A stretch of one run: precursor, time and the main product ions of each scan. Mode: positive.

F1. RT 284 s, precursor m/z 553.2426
495.0860 100
497.1270 82
253.0760 41
427.2141 20
495.8215 7
535.0492 4
371.0751 3
419.0566 2

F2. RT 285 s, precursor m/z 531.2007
471.0776 100
513.2785 68
473.1836 50
495.0706 47
519.2161 33
463.3046 30
501.1116 27
211.0389 21
426.3229 20
428.3319 20
514.4487 19
499.3224 18
403.3167 16
474.2033 16
446.2108 16
522.7413 15
459.9364 13
489.2696 13
488.4112 13
345.4245 13
418.2724 12
493.3498 12

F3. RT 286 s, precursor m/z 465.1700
465.1700 100
275.0080 70
276.0115 35
408.1056 14
148.1203 13
147.1169 12
352.0426 7
277.0127 7
246.0972 6
245.0939 5
189.0313 5
163.0155 5
351.0400 4
407.1017 3

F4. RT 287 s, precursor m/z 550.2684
532.3813 100
237.2851 83
239.2956 83
533.3405 71
490.2616 56
491.2830 45
265.2162 41
513.9142 38
515.0156 36
238.2361 34
475.4548 30
494.3070 30
531.3406 29
541.8789 27
512.2569 26
313.3382 24
507.1439 23
464.1310 22
463.2310 21
418.9317 20
220.8881 20
447.7686 18

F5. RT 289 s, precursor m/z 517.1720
500.3913 100
499.2348 91
374.1630 54
457.0513 50
373.1864 38
400.9781 34
481.1658 27
459.1236 21
449.2882 12
426.2471 10
461.2673 10
458.1028 9
479.0471 9
485.2633 9
446.1172 8
508.7223 8
332.1014 7
304.1802 7
423.4807 6
371.1543 6
487.1019 6
355.1295 6

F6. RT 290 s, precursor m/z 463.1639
463.1638 100
407.0814 44
274.9509 24
351.0332 14
253.1282 5
245.1190 3
189.1658 3
408.0296 2
179.0739 2
197.1792 1
309.1541 1
163.1391 1

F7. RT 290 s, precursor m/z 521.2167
463.2283 100
504.3324 85
499.3583 72
219.2190 58
512.9524 56
186.2254 45
503.5415 36
440.2689 30
502.1453 26
455.3359 24
505.4250 23
303.1116 22
173.1849 20
461.9685 19
284.2558 18
412.4062 18
485.0434 16
453.8659 16
237.2031 9
149.1198 8
517.2480 8

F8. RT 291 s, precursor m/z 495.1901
195.0417 100
439.1283 71
495.1905 34
369.1839 22
313.1199 13
165.0311 11
245.0939 10
181.0261 7
127.0155 6
211.0730 6
193.0625 5
383.0659 5
189.0311 5
283.1092 4
229.0990 3
179.0467 3

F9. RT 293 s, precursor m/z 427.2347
315.1786 100
409.2018 57
410.2996 54
185.1449 38
269.2418 30
386.1580 25
203.0218 18
129.0918 15
367.2924 14
369.3156 12
297.2432 10
287.2258 7
151.0263 6
391.0248 5
408.4758 5
238.9308 5
368.2255 5
225.0738 5
373.2775 4
411.1564 4
370.6699 4
141.1776 4

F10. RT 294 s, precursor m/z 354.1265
336.1398 100
335.2452 87
337.2542 78
319.2209 58
294.0885 43
209.9748 42
271.1686 39
103.0839 37
317.3948 32
295.1014 30
293.2711 21
175.0602 20
322.1499 19
234.8173 19
219.2153 18
173.1734 17
301.2641 17
119.1072 16
296.0539 15
267.1104 13
211.0550 12
308.1927 12

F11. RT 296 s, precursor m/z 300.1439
282.0410 100
283.1897 73
90.0969 50
259.2886 35
240.2656 29
244.1225 24
242.2683 19
254.1653 15
271.0240 15
258.2718 15
176.1093 14
243.1612 13
211.8420 11
193.0904 10
106.0840 9
186.0618 8
168.0844 8
91.0581 7
272.3113 7
257.2289 7
241.1335 6
171.0221 6

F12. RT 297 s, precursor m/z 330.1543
186.0885 100
312.1890 78
311.2023 54
270.1995 47
144.9897 47
258.1263 33
313.0892 32
293.9972 24
238.2502 23
268.2155 19
237.1470 17
272.1516 17
269.3136 16
256.2103 14
271.0552 13
120.0862 13
266.2451 8
73.0804 7
197.1885 7
267.1396 7
100.1161 6
207.1176 6

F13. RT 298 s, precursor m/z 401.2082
245.0586 100
188.9906 30
241.0726 6
345.1095 6
301.1623 5

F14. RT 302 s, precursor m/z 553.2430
495.1059 100
535.1130 18
493.0292 17
494.0878 5
517.0172 5
544.0171 5
530.9785 4
535.9745 4
467.8585 4
497.1014 4
517.9056 3
422.7476 3
485.1492 3
427.2195 3
544.9924 2
512.1288 2
511.1310 2

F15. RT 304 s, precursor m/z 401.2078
245.0141 100
188.9822 30
345.2312 9
301.1816 7
241.0653 6

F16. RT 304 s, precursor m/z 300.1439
282.1607 100
244.1420 81
283.1858 51
240.1956 30
226.1242 14
268.1585 13
259.0139 13
257.1157 13
215.0518 12
290.7224 8
258.1486 8
200.0981 8
254.2526 6
176.0749 6
264.1085 6
153.0192 5
281.1495 5
256.2002 5
265.0270 5
207.1944 5
240.9681 4
193.1105 4

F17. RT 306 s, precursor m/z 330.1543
186.0923 100
312.1689 84
270.2778 58
313.1326 40
311.3056 39
237.2616 33
120.0686 29
268.3069 28
298.0893 26
144.9588 19
286.2150 16
258.2094 12
73.0963 12
255.8770 11
321.8074 10
271.1854 9
272.1438 9
273.2143 8
238.2339 8
187.1321 7
229.1454 7
161.1920 7

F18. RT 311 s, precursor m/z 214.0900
196.2104 100
197.2106 68
171.1961 45
178.1723 37
173.1564 32
131.1140 26
109.1461 19
169.2184 15
151.1206 12
177.1026 12
153.1980 11
114.1267 10
123.0606 10
73.9444 5

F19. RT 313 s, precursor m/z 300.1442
283.2686 100
244.2129 82
228.2304 28
257.2755 20
268.2578 16
242.1951 16
168.0111 13
208.1581 13
212.1901 11
259.7314 10
98.0329 10
106.0427 9
276.8783 9
211.1895 9
206.1023 9
133.0934 8
245.1045 8
226.0363 7
240.9452 7
126.0218 6
271.2167 6
171.1146 5

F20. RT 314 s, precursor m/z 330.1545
312.1987 100
186.0252 81
270.2206 56
311.3263 34
120.0745 32
145.0708 22
268.2541 21
258.0540 20
269.3065 19
313.1882 17
256.2243 15
238.2135 13
272.2174 11
237.1681 10
255.3062 10
274.0137 10
298.2151 10
295.2821 9
271.2028 8
219.2183 7
288.2173 6
294.2022 5

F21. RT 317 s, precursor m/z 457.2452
156.0808 100
397.1147 57
439.2479 31
399.2400 30
416.1744 18
157.1925 17
413.0005 15
425.2554 14
415.3087 14
440.1967 13
372.1003 13
421.1215 12
448.8002 12
357.2083 12
401.1218 10
392.0107 10
426.3389 8
327.0831 6
393.3559 5
374.9019 5
213.0085 5
297.2484 5

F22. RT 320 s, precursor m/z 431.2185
245.0639 100
301.1180 68
375.0905 63
313.1130 13
189.0223 4
413.1996 4
395.2526 2
375.7589 2

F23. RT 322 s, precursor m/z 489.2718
377.1779 100
376.1747 60
371.1628 44
357.1470 32
433.2407 20
320.1158 11
321.1140 11
209.1205 9
375.1703 8
96.9220 7
373.1252 6
433.1569 6
157.2006 6
194.9471 6
174.0142 6
140.0127 5
451.1694 5

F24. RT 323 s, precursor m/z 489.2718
433.1902 100
432.2404 37
377.2467 15
471.2144 14
472.2779 10
376.1859 10
431.2837 9
429.1967 7
470.2698 7
357.1924 7
373.1621 6
371.2814 5
418.3011 3
375.3000 3
453.0069 3
457.2364 3
445.3196 3
454.0770 2
481.3263 2
382.2345 2
448.0898 2

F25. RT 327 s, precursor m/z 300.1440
282.3205 100
283.3298 67
90.1222 60
240.1505 25
242.0048 24
245.1435 19
208.1891 18
264.2035 17
225.1752 14
256.2646 11
105.9200 10
207.2278 10
258.1485 10
218.1488 9
268.2257 9
273.1719 9
244.2365 8
241.1314 8
254.7585 8
202.1601 7
235.2534 6
253.9198 5

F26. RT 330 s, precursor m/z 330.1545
312.2829 100
186.0792 61
270.2429 46
311.2786 30
269.3040 22
145.1597 22
287.3020 22
288.2228 16
258.2013 14
313.2140 13
272.3332 10
97.1240 8
286.2022 7
220.2518 7
256.3017 7
271.2181 7
238.2332 7
273.1652 6
207.2207 5
260.1381 5
285.1144 5
200.1429 5

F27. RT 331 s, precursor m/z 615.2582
557.1057 100
598.4427 96
597.3920 43
555.2504 24
579.2028 19
483.2553 12
583.4163 11
499.1544 11
530.2874 11
401.3919 10
606.3365 10
485.0978 8
559.1184 8
399.0995 8
525.3021 7
573.3019 7
359.3437 7
509.2834 7
239.2014 7
600.1519 7
371.2839 7
306.3297 6

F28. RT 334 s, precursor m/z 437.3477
245.0937 100
189.0310 31
301.1564 9
347.2713 4
357.2325 3
330.2441 2

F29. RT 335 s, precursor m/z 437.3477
405.2637 100
301.1078 18
347.2483 13
245.1311 11
381.0439 5
419.2258 4
395.9967 3
362.3574 2

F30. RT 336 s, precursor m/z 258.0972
241.1489 100
240.2692 96
216.1297 39
186.0226 32
217.0187 29
223.1166 22
214.9672 21
230.1169 21
138.1570 19
201.2325 17
174.0487 16
159.1269 14
141.0958 14
174.8640 14
104.1243 14
242.0995 13
222.1651 13
173.0654 12
123.1030 11
161.1658 11
158.0732 11
80.1133 11

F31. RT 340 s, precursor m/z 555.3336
546.8170 100
537.3393 97
497.1400 81
495.1125 68
495.9957 48
519.0953 36
499.1277 34
538.3417 33
548.9170 32
435.0393 25
441.1687 24
457.2303 22
512.6894 21
451.4141 20
523.3629 19
487.2967 19
479.2496 17
480.4849 15
346.1817 15
205.0811 14
465.2871 14
345.0286 14

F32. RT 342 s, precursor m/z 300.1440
283.1762 100
282.3072 93
281.1898 25
241.1321 24
272.3211 19
98.9285 17
195.9939 15
106.0264 15
216.1439 14
242.2317 12
113.0835 11
253.2165 11
256.7381 9
254.2631 9
128.9578 8
170.9912 8
226.1508 8
172.1724 7
225.0758 7
245.0656 7
168.1469 6
200.0374 6

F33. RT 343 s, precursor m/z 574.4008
516.2321 100
438.9566 25
315.8064 22
465.5339 21
100.9284 21
476.6783 21
430.2000 20
168.9031 18
106.1242 18
352.1072 17

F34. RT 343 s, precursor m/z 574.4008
556.3632 100
557.3164 88
516.2139 30
565.1150 24
517.2270 20
539.2064 16
488.4225 15
538.1388 14
514.0993 12
489.2640 12
555.4781 11
515.2186 10
377.0831 9
416.3032 9
529.1937 9
425.2249 8
357.2970 8
487.2761 8
518.4129 8
427.3307 7
543.8159 6
371.2589 6

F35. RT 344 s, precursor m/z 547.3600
538.2542 100
530.3351 50
529.2264 33
538.9525 21
487.1733 15
475.0745 13
488.4993 6
237.2532 5
475.9152 4
489.2580 4
511.1989 4
429.1769 4
431.1966 3
403.2867 2
503.1826 2
311.2760 2

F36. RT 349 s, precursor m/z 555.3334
537.2166 100
546.8159 99
538.3923 69
495.2011 62
487.3557 58
497.0875 56
273.1917 42
496.2822 30
499.1162 26
415.2772 25
519.3248 25
186.1173 22
493.1307 22
467.3425 18
479.0141 17
491.3247 17
523.2592 17
133.0425 17
471.1527 17
454.1909 16
511.4848 15
442.3126 15

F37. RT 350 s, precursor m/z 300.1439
282.1559 100
283.1424 98
239.9893 38
200.2189 31
255.0586 31
241.1049 30
254.2708 28
242.2854 25
281.3482 24
223.1064 20
199.0946 18
271.1244 14
170.1367 12
183.2030 12
228.2724 11
213.2012 11
276.9559 10
268.2790 9
238.2456 8
259.1285 7
229.2013 7
235.1980 6

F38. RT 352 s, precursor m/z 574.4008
516.2322 100
215.8743 12
375.1597 11
553.3246 10
175.9780 9
545.3555 9
551.2905 9
222.1405 9
113.0829 9

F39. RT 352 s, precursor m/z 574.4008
556.3655 100
557.3710 99
516.1765 70
517.2761 31
538.1493 31
488.3039 28
565.2938 17
487.2789 17
539.0923 13
564.3908 13
532.3033 12
431.3028 12
490.1719 12
524.8336 11
191.1633 10
432.2436 9
529.7549 8
320.1451 8
499.3058 7
518.7468 7
485.3408 7
555.4816 7

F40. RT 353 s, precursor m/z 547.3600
538.1877 100
530.3723 52
529.3694 42
538.9341 25
487.2334 14
475.1279 11
489.2137 5
488.4032 5
511.1161 4
429.1987 3
503.3186 3
475.8641 2
473.3924 2

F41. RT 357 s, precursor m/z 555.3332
487.1418 100
537.3470 98
497.3467 76
538.3500 61
463.3657 27
387.2577 27
456.3654 25
546.8663 24
173.1268 21
334.0131 19
499.2066 19
511.9590 18
513.0649 17
550.1137 17
425.0978 16
179.0690 16
370.2576 16
316.9072 16
482.4693 15
525.0372 15
258.0987 13
429.3040 12

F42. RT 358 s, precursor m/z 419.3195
192.0956 100
191.0895 90
209.1221 61
163.1167 42
162.1105 23
373.3147 7
190.0833 6
372.3089 4
133.0841 4
208.1159 4
134.0902 4
191.1113 3
150.0853 2

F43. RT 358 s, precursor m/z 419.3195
209.0947 100
401.2953 26
400.3214 17
191.0948 14
192.0953 14
373.3153 11
208.2318 10
372.3289 6
163.1413 6
162.1370 3

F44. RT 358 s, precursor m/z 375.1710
319.1093 100
375.1721 61
263.0468 47

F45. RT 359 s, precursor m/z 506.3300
433.2403 100
377.1780 77
489.3029 62
376.1749 50
432.2373 29
375.1713 9
431.2313 4
320.1113 3
445.9024 2
160.8947 2
116.8878 2

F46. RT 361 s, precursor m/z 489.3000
433.2208 100
432.2914 46
472.3495 28
471.3568 21
377.1994 12
376.1751 8
431.2648 5
433.8715 2

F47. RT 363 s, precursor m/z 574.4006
481.1649 100
556.2368 83
488.2299 76
557.2589 53
565.2839 46
479.8464 27
516.4403 27
372.1894 27
550.9216 27
455.3412 23
517.1740 23
487.1315 22
539.4282 21
433.6625 20
543.0983 18
483.6632 18
459.3500 18
545.1435 18
481.9287 17
293.0442 16
443.4202 16
472.7541 15

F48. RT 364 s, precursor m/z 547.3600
547.3679 100
530.3378 95
529.3416 73
487.3928 53
488.3770 32
538.3208 20
536.1739 9
237.1947 7
539.0588 6
513.0781 6
491.1975 6
473.3401 5
475.3135 5
449.8490 4
311.2571 4
489.3841 4
507.2285 4
525.2925 3
486.3720 3
512.1942 3
518.2659 3
403.2646 3

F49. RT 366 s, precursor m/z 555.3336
488.4861 100
537.4092 31
497.2170 30
520.7148 23
495.1977 21
487.3207 19
546.8942 13
490.8356 12
424.3893 9
333.0701 8
542.1874 7
514.1848 7
411.4149 7
314.2716 6
526.3245 6
529.1174 6
427.2519 6
535.1768 6
429.0552 6
239.2414 6
439.3762 5
392.2619 5

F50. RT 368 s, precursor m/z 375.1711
319.1093 100
375.1721 58
263.0468 47

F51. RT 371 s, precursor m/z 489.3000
377.1780 100
376.1749 67
320.1129 20
321.1147 16
433.2408 16
375.1715 10
371.1643 8
319.1106 4
432.2408 3
133.0873 2

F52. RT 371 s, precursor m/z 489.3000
433.1776 100
432.2319 43
377.1205 12
376.1401 10
431.3253 6
375.1410 3
471.2639 2
472.2456 2

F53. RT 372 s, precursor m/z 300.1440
283.2915 100
282.2784 55
272.2521 23
184.1704 23
241.1381 22
200.1642 13
106.0291 12
254.2835 12
265.2207 10
223.1375 9
281.1157 9
243.2056 8
199.1070 7
241.9676 7
166.1778 6
164.1842 6
141.0773 5
250.2420 5
212.1281 5
208.2602 4
169.0244 3
215.0069 3

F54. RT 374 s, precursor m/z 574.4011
566.0654 100
565.2168 97
488.3602 61
487.1161 26
557.4448 21
404.3951 20
343.1728 17
328.2115 12
489.5337 11
399.1838 10
411.2939 10
485.3578 9
336.0629 8
397.3787 8
522.4184 8
403.2535 7
544.6783 7
307.2319 6
375.0569 6
303.1587 6
500.5074 5
530.7637 5

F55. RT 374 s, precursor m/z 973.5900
487.2222 100
375.1022 53
431.1508 43
319.1111 11
263.0461 5

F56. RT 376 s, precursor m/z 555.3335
487.3454 100
453.5164 43
256.2859 26
481.3810 23
425.2383 16
251.7999 13
494.9796 10
475.2077 9
366.2995 9
179.0388 7
514.2964 5

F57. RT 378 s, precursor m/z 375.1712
319.1092 100
375.1721 60
263.0467 46

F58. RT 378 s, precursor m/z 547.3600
530.3557 100
487.3081 87
529.3836 48
488.4179 46
538.3952 12
475.3192 8
489.2214 7
431.2798 7
222.2209 4
503.5309 4
367.3286 3
469.2852 3
311.8142 3
511.0652 3
491.2976 3
485.7567 3
426.4872 2
345.2819 2
312.9071 2
421.3063 2

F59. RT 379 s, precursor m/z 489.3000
377.1779 100
376.1748 59
433.2405 18
321.1143 15
320.1132 14
375.1707 11
432.2369 5
319.1087 4

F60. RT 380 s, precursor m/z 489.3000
433.2098 100
432.2919 40
377.1630 13
376.1599 9
431.3722 5
433.8359 2
375.1945 2

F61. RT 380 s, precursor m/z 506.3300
377.1778 100
376.1750 70
433.2403 67
489.3036 26
432.2383 19
375.1772 8
321.1156 7
320.1137 7
375.1369 4
431.2213 3
319.1001 3
436.3497 2
434.1499 2
402.2538 2
141.8865 2
460.7661 2
444.8888 2

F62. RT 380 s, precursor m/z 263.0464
245.1992 100
203.1586 36
121.0942 8
163.1967 7
220.2429 6
109.1189 6
149.1834 5
178.1705 4
147.0451 4
123.1181 3
133.0333 3
137.0845 3
111.0856 3
104.9984 3
124.9940 2
217.0305 2
126.1184 2
85.0297 2

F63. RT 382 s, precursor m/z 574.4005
375.1518 100
206.1008 28
492.1380 28
403.0496 27
492.0899 27
267.2988 25
386.9633 24
463.7189 24
128.0377 23

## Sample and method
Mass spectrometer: LTQ Velos ETD
Method: lipidomics LC-MS/MS positive mode
Run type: pooled QC
Data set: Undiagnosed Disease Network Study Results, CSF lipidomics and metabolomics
